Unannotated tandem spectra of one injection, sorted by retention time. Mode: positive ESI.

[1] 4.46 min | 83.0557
m/e       I(rel)
===================
54.0341   5
55.0545   24
56.0133   4
56.0497   100

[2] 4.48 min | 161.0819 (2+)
m/e       I(rel)
===================
52.0185   3
54.0341   8
66.0339   4
67.0291   5
68.0495   33
69.0447   4
79.0290   32
92.0494   6
93.0447   52
94.0399   3
94.0524   4
95.0603   14
96.0443   14
107.0604  4
108.0555  6
111.0552  6
119.0603  13
120.0555  88
121.0633  31
134.0711  16
138.0661  3
161.0820  100

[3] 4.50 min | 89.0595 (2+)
m/e       I(rel)
===================
53.5601   3
55.7613   4
57.0451   4
61.0316   5
71.2509   3
72.0443   9
72.0807   5
89.0596   100
102.6543  5
106.6809  4
107.1327  4
108.8042  4

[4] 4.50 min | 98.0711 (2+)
m/e       I(rel)
===================
54.0341   15
56.0372   13
56.0497   2
57.0212   8
57.0450   22
71.0604   5
81.0447   56
98.0712   100

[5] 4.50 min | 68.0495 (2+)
m/e       I(rel)
===================
68.0261   10
68.0325   53
68.0495   100

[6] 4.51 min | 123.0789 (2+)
m/e       I(rel)
===================
82.0525   100
123.0799  6

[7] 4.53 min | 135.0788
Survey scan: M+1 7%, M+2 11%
m/e       I(rel)
===================
68.0369   9
93.0447   61
94.0525   100
107.0854  2
135.0790  70

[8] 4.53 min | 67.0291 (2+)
m/e       I(rel)
===================
67.0291   100
67.0542   1

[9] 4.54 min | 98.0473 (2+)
m/e       I(rel)
===================
54.0341   28
56.0371   24
56.0497   4
57.0211   13
57.0449   45
71.0603   8
81.0446   100
98.0473   48

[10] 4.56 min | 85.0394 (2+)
m/e       I(rel)
===================
56.0497   1
67.0542   1
68.0495   3
85.0395   100

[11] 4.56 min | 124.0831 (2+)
m/e       I(rel)
===================
73.8707   1
82.0524   2
83.0238   1
83.0558   3
83.0602   5
124.0868  100

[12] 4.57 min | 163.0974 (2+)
m/e       I(rel)
===================
54.0341   91
55.0545   7
57.0701   20
67.0291   3
67.0416   3
81.0446   83
82.0525   9
89.0595   15
95.0602   5
107.0701  3
107.0853  4
110.0711  4
121.0282  4
121.0759  3
121.1010  3
122.0474  16
122.0711  74
123.0790  12
136.0868  19
140.0817  6
146.0712  4
163.0976  100

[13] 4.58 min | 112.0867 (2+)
m/e       I(rel)
===================
53.0263   1
54.0341   3
55.0181   2
56.0497   1
59.0606   3
68.0495   4
69.0447   1
70.0287   1
70.0525   48
70.0651   8
71.0365   48
71.0603   13
83.0602   1
84.0681   1
85.0759   5
95.0239   1
95.0602   6
112.0868  100

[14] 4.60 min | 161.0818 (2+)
m/e       I(rel)
===================
52.0185   3
54.0341   9
66.0340   4
67.0291   6
68.0495   38
69.0447   5
79.0290   33
92.0494   6
93.0446   56
94.0399   3
94.0524   4
95.0603   13
96.0442   16
107.0603  4
108.0554  5
111.0552  5
119.0602  16
120.0555  100
121.0633  32
134.0711  20
144.0555  4
161.0820  96

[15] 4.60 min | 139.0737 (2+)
m/e       I(rel)
===================
55.0545   4
56.0497   6
57.0211   20
57.0449   6
58.0290   11
59.0606   5
68.9971   4
81.0446   11
93.0698   6
95.0602   5
95.0853   6
97.0647   11
97.0760   9
98.0473   100
98.0711   17
99.0426   4
111.0075  5
112.0504  4
112.0867  4
121.1010  18
122.0711  17
139.0747  22

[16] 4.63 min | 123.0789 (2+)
m/e       I(rel)
===================
82.0525   100
123.0794  6

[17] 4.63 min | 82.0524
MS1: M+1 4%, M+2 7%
m/e       I(rel)
===================
54.0341   15
55.0375   11
66.0975   5
67.0291   6
82.0525   100

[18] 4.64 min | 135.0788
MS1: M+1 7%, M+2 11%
m/e       I(rel)
===================
68.0369   10
93.0446   60
94.0524   100
107.0855  3
135.0790  72

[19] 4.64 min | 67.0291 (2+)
m/e       I(rel)
===================
67.0291   100

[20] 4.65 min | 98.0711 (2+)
m/e       I(rel)
===================
54.0341   13
56.0372   12
56.0497   2
57.0211   8
57.0450   23
71.0603   5
81.0446   56
98.0711   100

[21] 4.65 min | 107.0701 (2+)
m/e       I(rel)
===================
56.0497   3
66.0339   100
79.0541   2
89.0596   3

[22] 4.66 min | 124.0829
m/e       I(rel)
===================
82.0525   3
83.0494   1
83.0558   4
83.0602   5
124.0869  100

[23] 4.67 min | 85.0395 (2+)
m/e       I(rel)
===================
57.0449   1
58.0653   1
67.0542   1
68.0495   3
85.0395   100

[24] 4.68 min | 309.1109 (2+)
m/e       I(rel)
===================
57.0337   10
59.0493   69
117.0909  4
147.0803  17
163.0388  90
183.0804  2
191.0337  4
251.0697  100

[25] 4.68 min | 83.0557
m/e       I(rel)
===================
54.0341   6
55.0545   17
56.0134   3
56.0497   100

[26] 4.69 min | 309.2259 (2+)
m/e       I(rel)
===================
57.0337   13
59.0493   78
117.0908  4
147.0803  17
163.0387  85
183.0802  2
191.0336  5
251.0696  100

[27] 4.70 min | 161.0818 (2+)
m/e       I(rel)
===================
52.0185   3
54.0341   7
66.0339   5
67.0291   6
68.0495   36
69.0447   5
78.0338   3
79.0290   34
80.0493   3
92.0494   8
93.0446   56
94.0524   4
95.0603   15
96.0442   15
107.0603  4
108.0555  5
111.0552  8
119.0603  15
120.0555  100
121.0633  29
134.0711  17
161.0820  99

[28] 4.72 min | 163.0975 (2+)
m/e       I(rel)
===================
54.0341   100
55.0545   5
57.0701   17
67.0292   2
81.0446   84
82.0524   12
89.0596   12
95.0603   7
101.0961  3
107.0854  3
121.0760  3
122.0473  10
122.0712  72
123.0790  13
136.0869  15
140.0818  8
146.0712  3
163.0977  97

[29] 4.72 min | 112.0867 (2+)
m/e       I(rel)
===================
54.0341   3
55.0181   4
59.0606   4
68.0495   4
70.0288   2
70.0526   70
71.0365   68
71.0603   13
83.0603   2
85.0759   5
95.0603   6
112.0868  100

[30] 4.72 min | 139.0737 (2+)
m/e       I(rel)
===================
56.0497   6
57.0212   21
57.0450   7
58.0290   10
59.0606   6
68.9972   6
69.0698   4
81.0447   11
93.0698   4
95.0490   9
95.0603   4
95.0855   5
97.0648   10
97.0759   10
98.0474   100
98.0712   19
99.0426   4
112.0503  6
112.0868  6
121.1011  16
122.0712  26
139.0746  23

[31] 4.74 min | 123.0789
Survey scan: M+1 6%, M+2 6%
m/e       I(rel)
===================
82.0525   100
123.0796  6

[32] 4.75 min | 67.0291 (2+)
m/e       I(rel)
===================
67.0291   100

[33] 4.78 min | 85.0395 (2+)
m/e       I(rel)
===================
57.0449   1
58.0653   1
67.0543   1
68.0495   3
85.0396   100

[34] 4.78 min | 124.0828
m/e       I(rel)
===================
82.0525   46
83.0239   15
83.0559   76
83.0603   100

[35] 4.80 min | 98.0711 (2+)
m/e       I(rel)
===================
54.0341   15
56.0372   14
56.0497   3
57.0212   7
57.0450   23
71.0604   5
81.0447   56
98.0712   100

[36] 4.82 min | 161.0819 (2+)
m/e       I(rel)
===================
52.0185   3
54.0341   9
66.0339   4
67.0291   6
68.0495   35
69.0447   5
79.0290   29
92.0494   6
93.0446   56
94.0399   3
94.0524   4
95.0603   16
96.0442   18
105.0447  3
107.0602  4
108.0555  6
111.0552  6
119.0603  12
120.0555  92
121.0633  30
134.0711  18
161.0820  100

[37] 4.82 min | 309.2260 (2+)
m/e       I(rel)
===================
57.0337   6
59.0493   100
117.0909  5
147.0803  2
163.0388  10
251.0697  12

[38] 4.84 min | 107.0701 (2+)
m/e       I(rel)
===================
56.0497   3
66.0339   100
79.0542   2
89.0596   3
91.0542   3

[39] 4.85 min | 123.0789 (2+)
m/e       I(rel)
===================
82.0525   100
123.0790  5

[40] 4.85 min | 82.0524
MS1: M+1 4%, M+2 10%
m/e       I(rel)
===================
54.0341   15
55.0374   57
67.0292   10
68.0450   5
82.0525   100

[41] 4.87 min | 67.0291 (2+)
m/e       I(rel)
===================
67.0291   100

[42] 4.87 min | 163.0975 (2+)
m/e       I(rel)
===================
54.0341   100
55.0545   8
57.0701   22
67.0291   4
67.0417   3
81.0446   97
82.0524   12
89.0596   20
95.0603   5
101.0960  3
107.0702  3
107.0855  4
110.0710  3
122.0474  18
122.0712  77
123.0790  13
136.0869  16
140.0817  7
163.0977  92

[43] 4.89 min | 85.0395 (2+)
m/e       I(rel)
===================
58.0653   1
67.0543   1
68.0495   5
85.0395   100

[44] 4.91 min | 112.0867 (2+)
m/e       I(rel)
===================
54.0341   3
55.0181   4
59.0606   3
68.0495   3
70.0287   2
70.0525   62
70.0651   8
71.0365   63
71.0603   12
83.0602   1
85.0759   5
95.0602   6
112.0868  100

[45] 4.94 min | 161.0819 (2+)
m/e       I(rel)
===================
52.0185   4
54.0341   7
66.0339   5
67.0291   6
68.0495   39
69.0447   5
79.0290   34
92.0494   7
93.0446   53
94.0400   3
94.0524   4
95.0603   13
96.0442   17
107.0603  4
108.0555  5
111.0551  6
119.0603  13
120.0555  100
121.0633  31
134.0711  17
144.0554  3
161.0820  100

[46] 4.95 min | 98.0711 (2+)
m/e       I(rel)
===================
54.0341   16
56.0372   16
56.0497   2
57.0212   10
57.0450   26
71.0603   5
81.0446   60
98.0712   100

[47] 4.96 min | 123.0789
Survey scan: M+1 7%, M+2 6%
m/e       I(rel)
===================
82.0525   100
123.0791  6

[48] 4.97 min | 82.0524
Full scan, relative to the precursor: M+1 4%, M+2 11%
m/e       I(rel)
===================
54.0341   16
55.0374   38
67.0291   9
70.9526   7
82.0525   100

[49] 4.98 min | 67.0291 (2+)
m/e       I(rel)
===================
67.0291   100

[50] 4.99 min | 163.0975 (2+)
m/e       I(rel)
===================
54.0341   100
55.0545   7
57.0701   20
81.0447   83
82.0525   12
89.0596   13
95.0602   3
98.0712   3
101.0959  3
107.0702  3
122.0474  14
122.0712  69
123.0790  9
136.0868  13
140.0818  6
163.0977  63

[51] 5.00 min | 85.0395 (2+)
m/e       I(rel)
===================
57.0449   1
67.0542   1
68.0495   3
85.0396   100

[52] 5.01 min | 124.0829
m/e       I(rel)
===================
82.0524   2
83.0559   3
83.0602   4
124.0868  100

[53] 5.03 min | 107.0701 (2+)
m/e       I(rel)
===================
56.0497   2
66.0339   100
79.0541   2
89.0596   2
91.0541   4

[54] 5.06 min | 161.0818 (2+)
m/e       I(rel)
===================
52.0184   3
54.0341   9
66.0339   4
67.0291   6
68.0495   39
69.0448   5
79.0290   35
92.0493   6
93.0447   57
94.0400   3
94.0524   4
95.0603   15
96.0443   19
105.0446  3
107.0604  4
108.0555  5
111.0552  6
119.0603  13
120.0555  99
121.0634  29
134.0712  18
161.0820  100

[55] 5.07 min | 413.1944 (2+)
m/e       I(rel)
===================
55.0545   3
61.0286   3
69.0335   27
71.0491   2
81.0334   16
83.0490   21
85.0283   4
99.0439   10
107.0854  10
111.0440  14
119.0855  3
129.0545  31
133.0647  100
135.0803  9
151.0752  5

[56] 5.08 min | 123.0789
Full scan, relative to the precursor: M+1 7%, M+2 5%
m/e       I(rel)
===================
82.0525   100
123.0793  6

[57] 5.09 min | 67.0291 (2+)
m/e       I(rel)
===================
67.0291   100
67.0542   1

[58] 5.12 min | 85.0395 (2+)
m/e       I(rel)
===================
58.0653   1
67.0543   1
68.0495   3
85.0395   100

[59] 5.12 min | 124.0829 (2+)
m/e       I(rel)
===================
56.0498   1
67.0542   1
81.0446   1
82.0525   3
83.0238   1
83.0495   1
83.0558   4
83.0602   6
109.1011  3
124.0868  100

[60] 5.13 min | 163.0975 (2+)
m/e       I(rel)
===================
54.0341   100
55.0545   9
57.0701   18
67.0291   4
67.0416   2
81.0446   100
82.0525   10
89.0596   15
95.0603   6
101.0960  3
107.0702  3
107.0855  3
110.0710  3
121.0758  2
121.1010  3
122.0474  19
122.0711  75
123.0790  11
136.0869  17
140.0818  7
146.0711  3
163.0977  88

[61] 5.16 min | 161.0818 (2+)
m/e       I(rel)
===================
54.0341   10
59.0493   52
66.0339   4
67.0291   6
68.0495   36
69.0447   4
79.0290   29
79.0415   4
92.0494   7
93.0446   57
94.0524   4
95.0602   14
96.0442   17
101.0596  3
107.0603  4
108.0554  5
111.0552  5
119.0603  15
120.0555  95
121.0633  31
134.0711  19
161.0820  100

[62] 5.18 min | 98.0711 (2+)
m/e       I(rel)
===================
54.0341   16
56.0371   16
56.0497   2
57.0211   10
57.0450   23
70.0651   1
71.0604   4
81.0446   58
98.0711   100

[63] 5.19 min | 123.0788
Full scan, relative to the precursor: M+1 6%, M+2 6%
m/e       I(rel)
===================
82.0524   100
123.0796  6

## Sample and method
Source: Mus musculus
Acquired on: Thermo Exactive Plus Orbitrap
Genotype: wild type
Time: 9 h
Method: HILIC, positive mode
Treatment: cystine starvation plus LPS
Material: bone marrow-derived macrophages
Sample: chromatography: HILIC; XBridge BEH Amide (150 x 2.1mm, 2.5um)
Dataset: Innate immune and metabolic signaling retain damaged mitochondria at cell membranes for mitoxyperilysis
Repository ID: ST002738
